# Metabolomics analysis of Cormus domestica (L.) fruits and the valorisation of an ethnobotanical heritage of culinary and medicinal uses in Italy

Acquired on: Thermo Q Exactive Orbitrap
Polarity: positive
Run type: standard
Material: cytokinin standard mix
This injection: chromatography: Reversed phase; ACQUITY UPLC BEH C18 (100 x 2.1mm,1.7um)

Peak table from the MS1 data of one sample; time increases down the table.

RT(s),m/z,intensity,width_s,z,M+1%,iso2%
777,243.2872,3.3e5,6,-,-,-
777,162.9916,1.4e6,10,-,-,-
777,242.9253,7.5e5,60,-,-,-
777,191.0314,5.6e5,119,-,-,-
777,172.0325,4.1e5,2,-,-,-
777,304.8564,3.2e5,3,-,-,-
778,168.9956,1.7e6,87,-,-,-
778,172.9871,6.9e5,4,-,-,-
778,408.9186,4.5e5,2,-,-,-
778,158.0867,4.0e5,56,-,-,-
778,165.0882,4.3e5,69,-,-,-
778,167.0675,3.8e5,7,-,-,-
778,149.0230,1.8e6,6,-,-,-
778,115.0752,3.8e5,5,-,-,-
778,199.0575,3.6e5,2,-,-,-
779,141.0884,1.2e6,94,-,-,-
779,221.9377,4.5e5,61,-,-,-
779,202.1799,4.2e5,23,-,-,-
779,132.1017,3.9e5,11,-,-,-
779,518.8474,3.7e5,1,-,-,-
779,129.0030,4.5e5,7,-,-,-
779,606.4720,3.6e5,1,-,-,-
779,250.9920,3.3e5,8,-,-,-
779,149.0058,1.6e6,8,-,-,-
779,837.6573,6.0e5,7,1,58,-
779,125.1072,3.7e5,10,-,-,-
780,209.0782,6.8e5,129,-,-,-
780,170.9574,6.7e5,82,-,-,-
780,554.8544,6.5e5,11,-,-,-
780,102.0116,3.7e5,4,-,-,-
780,87.0289,3.7e5,2,-,-,-
780,217.1432,3.6e5,3,-,-,-
780,337.1982,2.9e5,3,-,-,-
780,166.0612,2.3e6,77,-,-,-
780,135.0385,1.6e6,52,-,-,-
780,617.5110,1.4e6,4,1,44,-
780,314.8851,2.5e6,100,-,-,-
780,246.8977,1.8e6,105,-,-,-
780,110.0085,9.3e5,59,-,-,-
780,486.8668,9.2e5,10,-,-,-
